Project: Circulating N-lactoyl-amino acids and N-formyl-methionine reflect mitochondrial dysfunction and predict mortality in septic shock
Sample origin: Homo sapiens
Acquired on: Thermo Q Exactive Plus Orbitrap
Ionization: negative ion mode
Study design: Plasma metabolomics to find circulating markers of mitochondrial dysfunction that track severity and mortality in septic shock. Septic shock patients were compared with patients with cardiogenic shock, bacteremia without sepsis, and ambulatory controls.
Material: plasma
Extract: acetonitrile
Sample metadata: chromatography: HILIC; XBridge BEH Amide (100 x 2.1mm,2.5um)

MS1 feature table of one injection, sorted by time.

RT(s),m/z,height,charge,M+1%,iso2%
153,176.984,3.3e5,-,-,-
153,99.007,3.1e5,-,-,-
153,209.046,2.9e5,-,-,-
153,111.020,2.7e5,-,-,-
153,256.629,2.6e5,2,33,-
153,254.623,2.4e5,2,37,-
153,166.039,2.4e5,-,-,-
153,293.176,2.3e5,1,19,-
153,117.929,2.2e5,-,-,-
153,181.009,2.2e5,-,-,-
153,452.279,2.1e5,1,25,-
153,182.028,2.0e5,-,-,-
153,88.004,1.7e5,-,-,-
153,134.973,1.6e5,-,-,-
153,174.955,1.6e5,-,-,-
153,208.062,1.5e5,-,-,-
153,328.162,1.5e5,2,42,-
153,181.087,1.4e5,-,-,-
153,108.022,1.4e5,-,-,-
153,175.098,1.4e5,-,-,-
153,143.083,1.2e5,-,-,-
153,285.207,1.2e5,-,-,-
153,469.227,1.2e5,1,38,-
153,198.966,1.1e5,-,-,-
153,139.007,1.1e5,-,-,-
153,106.059,1.1e5,-,-,-
153,166.984,9.5e4,-,-,-
153,287.612,8.9e4,-,-,-
153,100.986,8.8e4,-,-,-
153,122.976,8.2e4,-,-,-
153,200.986,8.2e4,-,-,-
153,153.056,8.1e4,-,-,-
153,187.098,8.0e4,-,-,-
153,175.985,7.5e4,-,-,-
153,195.114,7.3e4,-,-,-
153,315.136,7.2e4,-,-,-
153,156.001,7.2e4,-,-,-
153,197.093,7.2e4,-,-,-
153,223.020,7.2e4,-,-,-
153,287.089,7.1e4,-,-,-
153,247.045,6.7e4,-,-,-
153,123.045,6.6e4,-,-,-
153,169.087,5.9e4,-,-,-
153,144.067,5.3e4,-,-,-
153,194.940,5.3e4,-,-,-
153,262.955,4.9e4,-,-,-
153,314.928,4.8e4,-,-,-
153,159.010,4.8e4,-,-,-
153,227.093,4.6e4,-,-,-
153,254.112,4.6e4,-,-,-
153,135.012,4.5e4,-,-,-
153,198.992,4.3e4,-,-,-
153,99.926,4.3e4,-,-,-
153,270.935,4.0e4,-,-,-
153,335.223,3.9e4,-,-,-
153,156.998,3.9e4,-,-,-
153,283.119,3.8e4,-,-,-
153,180.952,3.7e4,-,-,-
153,184.000,3.5e4,-,-,-
153,297.171,3.5e4,-,-,-
153,222.023,3.4e4,-,-,-
153,135.097,3.4e4,-,-,-
153,194.028,3.2e4,-,-,-
154,349.167,8.0e5,2,38,-
154,206.082,8.0e5,1,13,-
154,288.620,7.0e5,2,35,-
154,76.970,6.2e5,-,-,-
154,268.029,5.9e5,1,11,-
154,471.242,5.4e5,1,25,-
154,213.086,5.2e5,2,22,-
154,103.015,4.8e5,-,-,-
154,117.055,4.4e5,-,-,-
154,195.066,4.2e5,1,13,-
154,154.947,3.6e5,-,-,-
154,170.082,3.4e5,-,-,-
154,173.957,2.8e5,1,16,-
154,265.108,2.7e5,-,-,-
154,95.980,2.4e5,-,-,-
154,157.087,2.4e5,-,-,-
154,265.144,2.1e5,1,23,-
154,204.971,2.0e5,-,-,-
154,127.999,2.0e5,-,-,-
154,232.979,1.7e5,-,-,-
154,159.066,1.6e5,-,-,-
154,96.978,1.5e5,-,-,-
154,254.961,1.4e5,-,-,-
154,203.129,1.3e5,-,-,-
154,199.098,1.3e5,-,-,-
154,232.925,1.2e5,-,-,-
154,135.030,1.2e5,-,-,-
154,220.945,1.0e5,-,-,-
154,156.955,8.4e4,-,-,-
154,172.098,8.2e4,-,-,-
154,97.030,7.8e4,-,-,-
154,185.082,7.0e4,-,-,-
154,122.036,6.8e4,-,-,-
154,235.117,6.6e4,-,-,-
154,128.010,6.6e4,-,-,-
154,138.020,6.4e4,-,-,-
154,236.971,6.1e4,-,-,-
154,311.223,5.2e4,-,-,-
154,211.061,4.9e4,-,-,-
154,180.067,4.7e4,-,-,-
154,259.028,4.5e4,-,-,-
154,77.970,4.5e4,-,-,-
154,253.615,4.3e4,-,-,-
154,96.985,4.0e4,-,-,-
154,244.906,3.7e4,-,-,-
154,164.035,3.6e4,-,-,-
154,220.887,3.5e4,-,-,-
154,263.077,3.5e4,-,-,-
154,127.015,3.5e4,-,-,-
154,214.940,3.4e4,-,-,-
154,152.035,3.3e4,-,-,-
154,112.015,3.0e4,-,-,-
154,201.020,2.9e4,-,-,-
154,227.005,2.9e4,-,-,-
154,656.273,2.9e4,-,-,-
155,192.067,5.8e5,1,13,-
155,202.109,4.2e5,-,-,-
155,218.031,2.3e5,-,-,-
155,230.013,1.5e5,-,-,-
155,389.091,1.4e5,-,-,-
155,530.310,1.4e5,1,34,-
155,319.192,1.2e5,-,-,-
155,158.950,1.1e5,-,-,-
155,230.049,1.1e5,-,-,-
155,141.056,1.1e5,-,-,-
155,114.934,1.1e5,-,-,-
155,263.150,1.0e5,-,-,-
155,270.943,9.9e4,-,-,-
155,199.007,9.1e4,-,-,-
155,204.913,8.7e4,-,-,-
155,202.055,8.5e4,-,-,-
155,171.066,8.4e4,-,-,-
155,138.986,7.7e4,-,-,-
155,120.017,7.5e4,-,-,-
155,297.207,7.0e4,-,-,-
155,228.932,6.9e4,-,-,-
155,179.071,6.5e4,-,-,-
155,289.617,6.4e4,-,-,-
155,121.066,6.3e4,-,-,-
155,185.046,6.2e4,-,-,-
155,201.113,6.2e4,-,-,-
155,176.035,6.0e4,-,-,-
155,295.112,6.0e4,-,-,-
155,197.994,5.9e4,-,-,-
155,355.072,5.7e4,-,-,-
155,161.082,5.4e4,-,-,-
155,286.974,5.1e4,-,-,-
155,162.960,5.0e4,-,-,-
155,552.292,4.9e4,-,-,-
155,223.098,4.8e4,-,-,-
155,331.191,4.4e4,-,-,-
155,127.076,4.3e4,-,-,-
155,201.077,4.2e4,-,-,-
155,295.191,4.1e4,-,-,-
155,196.062,4.0e4,-,-,-
155,242.104,3.9e4,-,-,-
155,122.968,3.9e4,-,-,-
155,241.217,3.7e4,-,-,-
155,142.996,3.4e4,-,-,-
155,493.281,3.0e4,-,-,-
157,103.004,7.5e5,-,-,-
157,253.108,3.0e5,-,-,-
157,514.284,1.7e5,1,32,-
157,470.289,1.6e5,1,30,-
157,166.051,1.4e5,-,-,-
157,157.051,1.2e5,-,-,-
157,188.939,1.1e5,-,-,-
157,87.019,9.6e4,-,-,-
157,115.944,9.0e4,-,-,-
157,283.192,8.7e4,-,-,-
157,309.207,8.7e4,-,-,-
157,183.061,7.7e4,-,-,-
157,237.062,7.6e4,-,-,-
157,323.019,6.0e4,-,-,-
157,158.046,5.2e4,-,-,-
157,193.051,5.2e4,-,-,-
157,197.077,5.0e4,-,-,-
157,219.050,4.9e4,-,-,-
157,407.281,4.8e4,-,-,-
157,468.273,4.1e4,-,-,-
157,126.056,4.1e4,-,-,-
157,241.119,3.9e4,-,-,-
157,356.175,3.9e4,-,-,-
157,81.991,3.9e4,-,-,-
157,349.202,3.6e4,-,-,-
157,208.007,3.4e4,-,-,-
157,162.056,3.4e4,-,-,-
157,125.061,3.1e4,-,-,-
157,155.947,3.1e4,-,-,-
158,367.104,2.5e5,1,17,-
158,92.023,1.9e5,-,-,-
158,189.113,1.6e5,-,-,-
158,161.056,9.6e4,-,-,-
158,89.043,8.4e4,-,-,-
158,102.020,7.1e4,-,-,-
158,154.051,6.6e4,-,-,-
158,219.124,5.9e4,-,-,-
158,164.002,5.8e4,-,-,-
158,206.968,5.3e4,-,-,-
158,116.063,5.2e4,-,-,-
158,331.176,4.8e4,-,-,-
158,225.077,4.2e4,-,-,-
158,139.040,4.0e4,-,-,-
158,245.093,4.0e4,-,-,-
158,325.050,3.8e4,-,-,-
158,170.997,3.8e4,-,-,-
158,114.056,3.8e4,-,-,-
158,162.023,3.6e4,-,-,-
158,121.033,3.5e4,-,-,-
158,175.061,2.9e4,-,-,-
159,131.035,5.1e5,1,7,-
159,118.041,4.0e5,-,-,-
159,149.045,2.2e5,-,-,-
159,190.994,2.2e5,-,-,-
159,136.052,1.7e5,-,-,-
159,112.004,1.5e5,-,-,-
159,180.034,1.1e5,-,-,-
159,198.065,1.1e5,-,-,-
159,173.082,1.1e5,-,-,-
159,511.218,9.3e4,1,39,-
159,216.033,7.3e4,-,-,-
159,194.004,7.0e4,-,-,-
159,187.061,6.9e4,-,-,-
159,323.223,6.2e4,-,-,-
159,220.046,5.3e4,-,-,-
159,187.055,5.3e4,-,-,-
159,204.978,5.3e4,-,-,-
159,275.104,4.7e4,-,-,-
159,194.068,4.6e4,-,-,-
159,221.012,4.4e4,-,-,-
159,173.004,4.3e4,-,-,-
159,281.051,4.3e4,-,-,-
159,274.976,4.2e4,-,-,-
159,151.993,3.8e4,-,-,-
159,117.098,3.7e4,-,-,-
159,170.991,3.5e4,-,-,-
159,126.020,2.8e4,-,-,-
160,219.037,4.3e5,-,-,-
160,105.019,1.3e5,-,-,-
160,137.036,1.2e5,-,-,-
160,167.035,1.0e5,-,-,-
160,148.983,9.8e4,-,-,-
160,154.062,8.9e4,-,-,-
160,155.035,8.7e4,-,-,-
160,194.906,8.1e4,-,-,-
160,214.955,6.4e4,-,-,-
160,233.045,6.1e4,-,-,-
160,268.067,5.8e4,-,-,-
160,210.932,4.5e4,-,-,-
160,122.025,4.5e4,-,-,-
160,328.985,4.0e4,-,-,-
160,230.929,3.0e4,-,-,-
162,127.001,2.9e5,-,-,-
162,265.057,1.9e5,-,-,-
162,197.032,1.5e5,-,-,-
162,221.035,1.5e5,-,-,-
162,210.044,1.2e5,-,-,-
162,208.935,1.1e5,-,-,-
162,130.011,6.9e4,-,-,-
162,558.305,6.9e4,-,-,-
162,271.077,6.0e4,-,-,-
162,250.109,5.6e4,-,-,-
162,186.934,4.4e4,-,-,-
163,200.017,6.0e5,-,-,-
163,194.046,3.7e5,1,10,-
163,140.047,2.6e5,-,-,-
163,218.989,1.9e5,-,-,-
163,221.999,1.2e5,-,-,-
163,98.967,1.0e5,-,-,-
163,239.023,9.1e4,-,-,-
163,228.028,8.4e4,-,-,-
163,143.916,4.4e4,-,-,-
163,184.986,4.3e4,-,-,-
163,234.963,4.2e4,-,-,-
163,279.010,3.5e4,-,-,-
163,484.283,3.5e4,-,-,-
164,165.092,1.9e5,1,12,-
164,212.981,1.2e5,-,-,-
164,307.005,7.5e4,-,-,-
164,267.072,6.2e4,-,-,-
164,349.242,6.1e4,-,-,-
164,215.990,5.3e4,-,-,-
164,222.937,3.9e4,-,-,-
165,205.035,6.9e5,1,8,-
165,257.078,4.3e5,1,12,-
165,227.087,2.1e5,-,-,-
165,125.036,2.0e5,-,-,-
165,260.064,8.7e4,-,-,-
165,151.996,7.9e4,-,-,-
165,310.015,6.2e4,-,-,-
165,89.990,6.0e4,-,-,-
165,317.099,5.4e4,-,-,-
165,511.303,4.9e4,-,-,-
165,104.026,4.2e4,-,-,-
165,233.104,3.7e4,-,-,-
165,489.213,3.3e4,-,-,-
167,293.055,7.1e5,1,11,33
167,224.041,2.4e5,1,10,-
167,204.051,2.3e5,-,-,-
167,167.066,1.9e5,-,-,-
167,86.982,1.7e5,-,-,-
167,86.970,1.5e5,-,-,-
167,117.051,1.4e5,-,-,-
167,323.098,9.0e4,-,-,-
167,117.050,6.1e4,-,-,-
167,117.013,5.8e4,-,-,-
167,184.098,5.7e4,-,-,-
167,153.042,5.1e4,-,-,-
167,118.969,4.4e4,-,-,-
167,147.977,4.2e4,-,-,-
167,246.062,3.3e4,-,-,-
168,320.074,1.9e5,-,-,-
168,203.042,1.3e5,-,-,-
168,117.059,1.1e5,-,-,-
168,196.048,8.9e4,-,-,-
168,227.054,8.3e4,-,-,-
168,125.024,7.9e4,-,-,-
168,199.038,6.7e4,-,-,-
168,345.094,6.6e4,-,-,-
168,99.045,4.3e4,-,-,-
168,130.041,3.3e4,-,-,-
168,255.082,3.2e4,-,-,-
168,243.049,3.2e4,-,-,-
169,143.108,5.8e5,-,-,-
169,169.012,4.4e5,1,7,-
169,252.072,2.7e5,-,-,-
169,71.050,9.3e4,-,-,-
169,155.108,4.8e4,-,-,-
169,171.986,4.4e4,-,-,-
169,251.077,4.2e4,-,-,-
169,229.002,3.8e4,-,-,-
169,210.088,3.8e4,-,-,-
169,117.063,3.3e4,-,-,-
169,166.949,3.0e4,-,-,-
170,249.062,8.1e5,1,10,-
170,279.109,1.6e5,-,-,-
170,172.022,1.5e5,-,-,-
170,207.051,1.4e5,-,-,-
170,144.967,1.1e5,-,-,-
170,506.265,7.3e4,-,-,-
170,401.145,6.9e4,-,-,-
170,163.061,6.6e4,-,-,-
170,350.094,5.1e4,-,-,-
170,166.027,4.6e4,-,-,-
170,281.089,4.5e4,-,-,-
170,437.168,3.4e4,-,-,-
170,92.975,3.2e4,-,-,-
170,122.037,3.0e4,-,-,-
172,261.074,6.3e5,-,-,-
172,131.071,5.6e5,-,-,-
172,73.030,5.4e5,-,-,-
172,340.104,2.4e5,-,-,-
172,84.009,2.2e5,-,-,-
172,87.036,1.6e5,1,14,15
172,497.178,1.4e5,1,25,-
172,436.136,1.3e5,-,-,-
172,106.041,1.0e5,-,-,-
172,155.071,8.6e4,-,-,-
172,203.027,8.3e4,-,-,-
172,352.101,7.9e4,-,-,-
172,239.218,6.7e4,-,-,-
172,191.108,5.7e4,-,-,-
172,90.048,5.2e4,-,-,-
172,367.039,4.5e4,-,-,-
172,178.131,3.2e4,-,-,-
172,359.026,2.9e4,-,-,-
173,99.009,3.2e5,-,-,-
173,440.133,1.4e5,1,25,-
173,371.072,1.2e5,1,22,-
173,501.174,1.2e5,1,26,-
173,324.070,1.1e5,-,-,-
173,277.048,8.2e4,-,-,-
173,144.111,5.2e4,-,-,-
173,710.389,4.4e4,-,-,-
173,365.064,3.6e4,-,-,-
174,87.000,7.4e4,-,-,-
174,114.936,6.8e4,-,-,-
174,357.110,5.1e4,-,-,-
174,277.976,4.8e4,-,-,-
174,291.059,4.2e4,-,-,-
174,196.976,4.0e4,-,-,-
174,732.371,3.2e4,-,-,-
174,107.025,3.1e4,-,-,-
175,349.091,2.7e5,-,-,-
175,263.028,1.9e5,-,-,-
175,523.156,1.2e5,1,26,-
175,300.039,9.3e4,-,-,-
175,90.022,8.4e4,-,-,-
175,379.091,7.5e4,-,-,-
175,179.048,7.1e4,-,-,-
175,462.115,5.3e4,-,-,-
175,119.068,5.2e4,-,-,-
175,339.018,5.1e4,-,-,-
175,242.100,3.8e4,-,-,-
175,117.042,3.2e4,-,-,-
175,175.098,2.9e4,-,-,-
177,128.035,2.7e5,-,-,-
